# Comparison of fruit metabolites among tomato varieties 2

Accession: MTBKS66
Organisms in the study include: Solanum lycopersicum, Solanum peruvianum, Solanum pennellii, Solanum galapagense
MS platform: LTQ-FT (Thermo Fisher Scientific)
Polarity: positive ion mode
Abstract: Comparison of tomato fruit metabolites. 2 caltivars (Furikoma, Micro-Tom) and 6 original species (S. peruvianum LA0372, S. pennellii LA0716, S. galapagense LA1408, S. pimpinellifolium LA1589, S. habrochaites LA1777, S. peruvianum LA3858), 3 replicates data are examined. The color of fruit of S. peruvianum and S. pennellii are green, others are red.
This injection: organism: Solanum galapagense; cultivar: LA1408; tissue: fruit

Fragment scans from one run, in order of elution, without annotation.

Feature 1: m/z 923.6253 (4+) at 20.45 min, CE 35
Product m/z    intensity
866.554        75
868.711        131
871.334        175
873.160        168
875.953        338
880.434        410
884.843        67
886.406        86
887.450        82
889.248        139
890.366        95
891.461        206
893.266        143
893.899        223
895.081        150
896.038        399
896.658        231
898.101        351
900.221        254
900.826        726
904.503        139
905.138        1000
906.070        85
910.045        74
1067.383       104
1086.412       243
1151.809       69
1158.054       96
1161.463       160
1163.771       78
1166.723       69
1167.493       420
1173.182       986
1173.941       349
1182.151       68
1206.619       144

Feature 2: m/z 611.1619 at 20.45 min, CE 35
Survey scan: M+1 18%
Product m/z    intensity
174.152        20
195.099        147
196.098        64
224.123        21
236.220        69
237.157        42
303.226        42
365.348        60
366.280        105
367.229        41
368.164        53
369.198        102
370.266        25
397.241        463
398.277        966
399.356        167
405.134        21
435.321        31
436.220        61
437.217        129
438.273        22
448.179        432
449.216        1000
450.344        207
577.675        25
578.308        332
579.285        94
592.318        69
593.243        51

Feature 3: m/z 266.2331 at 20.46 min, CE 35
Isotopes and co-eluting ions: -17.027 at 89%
Product m/z    intensity
119.148        22
138.138        53
166.061        78
167.064        110
173.970        62
182.124        122
194.192        23
195.149        27
202.008        622
203.093        23
204.182        23
220.039        21
221.222        24
222.117        36
223.028        33
229.943        21
238.033        1000
238.923        53
248.303        106
249.089        359
258.293        72

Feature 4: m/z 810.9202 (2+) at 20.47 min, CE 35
Product m/z    intensity
290.233        22
308.312        31
439.112        27
456.263        37
626.299        24
666.023        189
667.033        36
680.112        883
722.608        187
723.410        27
727.581        59
728.188        31
736.376        1000
737.008        719
788.119        264
789.013        64
792.594        48
793.419        165
794.349        28
801.482        33
994.354        62
995.454        41
1065.517       91
1066.612       36
1164.571       270
1165.550       165
1166.573       39
1221.500       121
1222.572       74
1223.609       27
1358.618       23

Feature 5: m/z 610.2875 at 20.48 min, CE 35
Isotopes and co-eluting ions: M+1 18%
Product m/z    intensity
174.053        21
195.143        126
196.117        52
225.110        24
236.160        58
237.185        24
337.245        22
365.187        71
366.234        126
368.230        63
369.146        102
397.272        462
398.265        931
413.888        23
434.500        26
435.390        40
436.216        59
437.164        104
448.251        540
449.239        1000
561.349        30
578.198        332
592.387        78
593.345        26

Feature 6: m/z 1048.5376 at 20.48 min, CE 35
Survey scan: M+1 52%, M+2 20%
Product m/z    intensity
394.423        419
412.409        1000
430.331        201
435.306        55
574.404        486
592.373        140
736.382        42
886.335        31
916.555        50
1030.437       981
1031.495       111

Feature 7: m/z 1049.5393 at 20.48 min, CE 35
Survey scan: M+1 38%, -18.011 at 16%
Product m/z    intensity
394.260        253
395.419        223
405.395        27
412.356        522
413.349        734
417.234        23
429.811        24
430.432        94
431.474        96
435.267        43
436.267        51
574.338        239
575.367        402
592.587        43
593.482        80
737.470        121
869.422        31
887.512        37
899.347        23
916.181        22
917.681        63
1014.103       30
1031.400       1000
1032.661       65

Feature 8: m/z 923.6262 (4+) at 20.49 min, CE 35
Product m/z    intensity
866.733        83
868.813        82
871.640        92
873.042        64
875.585        196
876.248        64
880.121        159
886.166        39
887.136        49
888.800        44
889.545        39
890.510        63
891.473        187
893.407        218
894.389        41
895.583        106
896.184        323
897.898        296
899.781        47
900.521        599
904.878        655
905.958        97
907.871        100
1061.698       85
1067.323       116
1080.646       58
1086.102       55
1086.790       64
1157.854       46
1160.538       50
1161.446       74
1164.032       45
1167.133       323
1167.893       89
1173.113       1000
1206.170       119

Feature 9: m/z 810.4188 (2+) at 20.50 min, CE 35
Product m/z    intensity
308.234        20
666.051        135
680.024        481
680.881        75
722.625        142
727.716        40
736.583        1000
737.526        80
787.795        115
788.551        88
793.118        66
793.948        45
801.588        31
994.411        54
995.462        22
1065.422       66
1066.475       43
1164.495       166
1165.514       95
1221.485       72
1222.497       36

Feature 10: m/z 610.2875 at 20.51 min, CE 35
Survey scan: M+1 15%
Product m/z    intensity
174.080        29
195.169        171
196.071        70
224.085        29
225.154        21
236.107        105
237.163        31
365.238        88
366.190        137
367.148        21
368.348        83
369.297        79
397.330        503
398.287        945
435.431        37
436.227        76
437.154        126
448.243        500
449.237        1000
561.225        22
577.404        42
578.275        284
592.390        92
593.223        29

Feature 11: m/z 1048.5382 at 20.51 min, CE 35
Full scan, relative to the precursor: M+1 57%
Product m/z    intensity
329.054        26
394.314        404
399.063        21
412.293        1000
430.309        270
573.684        35
574.515        678
592.329        126
736.665        41
754.566        36
756.189        23
868.598        24
886.530        73
898.011        47
898.818        39
899.607        22
916.502        187
1001.411       24
1030.478       941
1031.494       189

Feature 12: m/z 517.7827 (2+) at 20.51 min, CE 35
Product m/z    intensity
178.189        191
206.294        160
208.111        171
211.343        158
222.288        213
251.308        132
267.916        263
279.334        677
293.170        939
294.473        153
295.199        148
310.141        137
313.313        211
337.291        291
342.144        159
352.096        334
353.353        162
355.307        330
356.210        379
369.157        212
388.203        267
393.076        179
413.975        152
438.362        136
442.233        140
457.399        432
473.977        198
482.334        172
498.894        366
499.567        1000
500.635        521
502.388        794
508.707        343
553.615        402
638.730        242
853.645        257

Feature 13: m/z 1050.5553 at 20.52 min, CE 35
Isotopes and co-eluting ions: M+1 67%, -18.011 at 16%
Product m/z    intensity
414.351        97
432.333        64
576.365        75
594.447        34
900.501        28
918.508        40
1032.445       1000

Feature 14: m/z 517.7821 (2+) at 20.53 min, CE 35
Product m/z    intensity
208.208        220
227.164        158
251.367        162
279.235        422
293.267        1000
337.299        353
342.285        149
355.265        414
356.473        189
359.047        103
361.371        157
363.668        92
395.219        91
397.179        131
404.219        120
439.147        88
445.327        123
456.397        151
473.039        348
473.910        211
481.088        103
483.381        96
484.921        476
488.689        193
499.242        332
500.212        530
508.235        280
575.542        184
626.375        302
627.116        140
631.081        154
636.279        174
664.543        91
692.961        236
703.990        101
817.718        136

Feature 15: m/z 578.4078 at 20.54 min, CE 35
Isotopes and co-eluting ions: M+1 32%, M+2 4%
Product m/z    intensity
255.247        149
560.406        1000
561.506        40

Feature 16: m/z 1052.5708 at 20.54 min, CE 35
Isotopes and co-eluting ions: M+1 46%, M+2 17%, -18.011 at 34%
Product m/z    intensity
414.503        22
416.427        44
432.343        26
577.578        26
578.509        21
920.424        23
1034.441       1000

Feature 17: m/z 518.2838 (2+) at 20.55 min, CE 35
Product m/z    intensity
162.069        296
166.050        92
273.257        242
293.272        1000
294.287        123
317.376        247
325.199        221
354.473        198
355.240        486
371.450        194
377.059        189
389.429        539
391.275        274
408.137        738
416.707        295
426.572        127
427.753        609
430.268        565
435.144        201
446.822        845
449.298        494
457.211        172
474.539        436
477.542        251
499.278        239
499.987        521
500.714        546
503.512        278
569.442        796
579.520        300
614.860        972
680.507        243
693.449        610
703.188        876
1012.634       502
1013.488       182

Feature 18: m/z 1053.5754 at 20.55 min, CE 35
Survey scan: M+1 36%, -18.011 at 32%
Product m/z    intensity
1034.527       516
1035.527       1000
1036.526       28

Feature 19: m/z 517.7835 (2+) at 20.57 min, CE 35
Product m/z    intensity
207.171        110
222.027        189
251.097        763
293.106        197
297.176        543
309.312        85
351.621        199
353.115        1000
355.193        257
356.225        451
385.011        164
413.156        215
470.164        135
474.504        371
481.008        116
499.336        609
500.426        248
503.182        427

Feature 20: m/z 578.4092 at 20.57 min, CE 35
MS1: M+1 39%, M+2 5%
Product m/z    intensity
255.259        141
560.388        1000
561.460        48

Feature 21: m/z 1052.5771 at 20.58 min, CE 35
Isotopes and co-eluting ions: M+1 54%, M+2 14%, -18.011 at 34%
Product m/z    intensity
577.516        30
594.281        24
1016.577       26
1034.514       1000

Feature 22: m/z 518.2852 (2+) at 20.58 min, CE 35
Product m/z    intensity
185.277        182
207.977        91
211.201        140
222.162        288
269.817        368
279.407        1000
280.490        61
284.688        148
293.331        956
300.989        110
312.471        127
321.394        39
325.643        157
346.487        105
354.461        59
356.400        130
382.299        106
394.346        372
415.868        60
442.519        447
444.055        132
445.818        256
490.194        75
496.092        364
499.316        91
500.337        576
503.358        119
724.060        132

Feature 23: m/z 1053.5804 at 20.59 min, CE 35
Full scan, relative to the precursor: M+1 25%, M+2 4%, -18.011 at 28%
Product m/z    intensity
416.512        21
1034.592       711
1035.545       1000
1036.562       47

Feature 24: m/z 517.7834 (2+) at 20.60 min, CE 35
Product m/z    intensity
187.326        219
200.952        224
222.151        230
237.883        113
255.428        158
273.330        390
279.214        394
290.908        134
293.206        1000
308.382        107
319.055        294
328.622        185
331.257        154
332.217        153
355.350        221
356.560        146
358.555        502
370.711        401
388.428        261
418.799        117
425.398        144
431.081        143
438.425        168
440.658        246
456.845        153
462.462        107
469.125        234
470.896        314
473.350        255
481.153        253
489.137        117
492.397        555
499.269        403
508.351        139
668.368        429
682.303        241

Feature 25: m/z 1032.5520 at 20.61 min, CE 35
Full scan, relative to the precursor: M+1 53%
Product m/z    intensity
396.409        79
414.440        129
576.420        255
577.388        35
738.444        49
739.422        20
870.498        516
871.493        140
900.468        1000
901.553        224
942.507        30
1014.448       358
1015.543       137

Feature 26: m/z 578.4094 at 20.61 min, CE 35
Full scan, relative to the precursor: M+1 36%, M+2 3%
Product m/z    intensity
255.277        122
560.390        1000
561.499        28

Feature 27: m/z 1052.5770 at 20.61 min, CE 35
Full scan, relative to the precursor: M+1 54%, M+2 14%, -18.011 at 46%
Product m/z    intensity
416.375        39
578.602        32
1034.556       1000

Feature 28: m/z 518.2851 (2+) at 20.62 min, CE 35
Product m/z    intensity
165.186        86
208.393        433
229.043        74
250.138        83
270.224        172
276.063        92
279.301        407
293.293        582
294.445        100
295.136        159
313.037        193
317.109        107
332.371        119
339.350        271
348.288        90
354.804        73
356.203        127
371.239        833
385.146        89
387.215        126
393.101        72
396.929        91
419.246        287
430.199        198
446.348        189
458.197        100
463.791        161
486.154        208
490.042        95
496.489        174
500.308        1000
501.197        99
506.752        195
578.747        113
593.584        121
849.602        223

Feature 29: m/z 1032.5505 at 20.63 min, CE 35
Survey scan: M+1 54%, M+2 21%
Product m/z    intensity
396.467        98
397.486        21
414.378        167
415.394        26
558.541        27
576.429        297
577.402        47
704.458        20
738.507        79
739.421        23
870.501        445
871.616        165
882.515        44
900.491        1000
901.503        300
942.566        45
943.577        23
1014.474       498
1015.504       175

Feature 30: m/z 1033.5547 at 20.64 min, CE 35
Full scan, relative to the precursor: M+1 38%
Product m/z    intensity
397.322        64
415.493        110
559.552        38
576.543        120
577.451        193
578.529        41
738.343        26
739.417        76
870.642        134
871.541        700
872.545        78
883.385        46
900.753        299
901.510        1000
902.456        249
1015.466       607
1016.553       173

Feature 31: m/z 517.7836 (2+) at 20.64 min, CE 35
Product m/z    intensity
154.975        37
163.041        42
165.245        72
200.113        38
208.246        189
221.628        95
222.256        310
236.099        46
269.338        87
279.242        985
280.140        50
293.289        1000
294.272        107
310.033        48
319.155        112
319.964        82
330.974        37
352.323        65
354.301        80
355.139        102
361.830        43
373.893        48
419.151        42
426.318        57
431.115        62
432.039        81
444.448        41
449.982        39
471.126        53
473.875        125
481.170        39
482.044        60
486.320        76
498.207        107
499.359        503
500.378        83

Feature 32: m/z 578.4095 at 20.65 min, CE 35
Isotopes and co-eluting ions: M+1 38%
Product m/z    intensity
255.214        134
560.410        1000
561.456        35

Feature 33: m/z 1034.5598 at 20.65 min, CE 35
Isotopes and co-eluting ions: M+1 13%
Product m/z    intensity
396.437        36
397.404        31
398.455        38
415.683        28
416.506        59
576.588        24
577.502        73
578.427        124
740.569        34
871.628        85
872.488        256
873.545        24
900.550        34
901.698        159
902.559        501
903.503        70
1016.478       1000
1017.610       42

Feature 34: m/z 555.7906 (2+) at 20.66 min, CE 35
Product m/z    intensity
184.005        45
198.181        44
199.216        41
258.762        40
273.204        58
288.897        42
294.237        190
295.114        69
309.307        52
324.851        122
348.217        40
365.453        48
375.766        88
394.411        434
407.314        174
423.206        55
434.916        50
457.035        50
463.314        76
464.426        60
474.553        81
511.245        44
524.078        111
531.711        50
537.397        186
538.254        513
539.347        163
543.940        162
584.470        62
636.314        1000
637.403        319
678.846        55
692.185        61
748.226        118
767.632        58
769.755        89

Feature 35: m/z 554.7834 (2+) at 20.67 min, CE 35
Product m/z    intensity
297.116        154
332.837        202
420.852        154
423.201        253
451.680        324
465.984        159
468.144        576
472.727        158
474.571        532
490.454        274
510.044        240
517.614        202
531.394        220
535.115        387
536.224        403
538.415        443
542.957        221
547.813        158
581.383        198
594.301        169
601.597        179
623.865        206
631.418        268
632.803        1000
664.300        190
668.750        264
670.184        158
677.068        237
682.482        197
685.950        196
691.171        844
691.933        332
702.265        196
746.816        185
747.896        321
823.018        230

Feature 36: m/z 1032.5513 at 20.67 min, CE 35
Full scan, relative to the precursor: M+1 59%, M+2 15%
Product m/z    intensity
396.472        62
397.431        20
414.332        143
576.422        260
577.376        36
738.471        66
852.581        21
870.494        551
871.494        161
882.530        44
900.520        1000
901.481        303
942.499        23
1014.526       464
1015.607       166

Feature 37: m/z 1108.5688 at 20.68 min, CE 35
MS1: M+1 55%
Product m/z    intensity
412.398        24
1001.441       29
1030.458       91
1048.478       1000
1090.421       92

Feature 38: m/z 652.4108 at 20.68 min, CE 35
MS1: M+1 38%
Product m/z    intensity
545.301        57
574.490        118
592.369        1000
634.432        68

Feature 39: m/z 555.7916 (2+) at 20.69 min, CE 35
Product m/z    intensity
238.330        20
258.899        78
294.772        91
325.165        24
357.869        30
394.326        162
405.327        23
406.936        26
423.267        59
456.776        94
462.055        29
465.415        31
474.213        130
476.217        51
499.587        44
522.183        28
523.751        75
527.241        29
527.855        39
532.123        33
535.533        55
536.326        33
537.102        36
538.339        59
540.438        27
541.424        26
543.823        26
608.864        36
636.498        1000
637.517        47
749.323        32
822.750        27

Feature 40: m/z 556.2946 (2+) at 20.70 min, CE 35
Product m/z    intensity
295.122        39
313.643        47
325.085        34
357.580        320
371.788        26
377.595        1000
378.291        26
388.849        45
394.311        217
412.432        22
432.081        32
465.773        33
488.704        25
517.775        43
523.787        59
539.309        48
541.348        74
543.462        57
544.261        69
577.547        31
636.552        76
637.487        147
1092.380       162
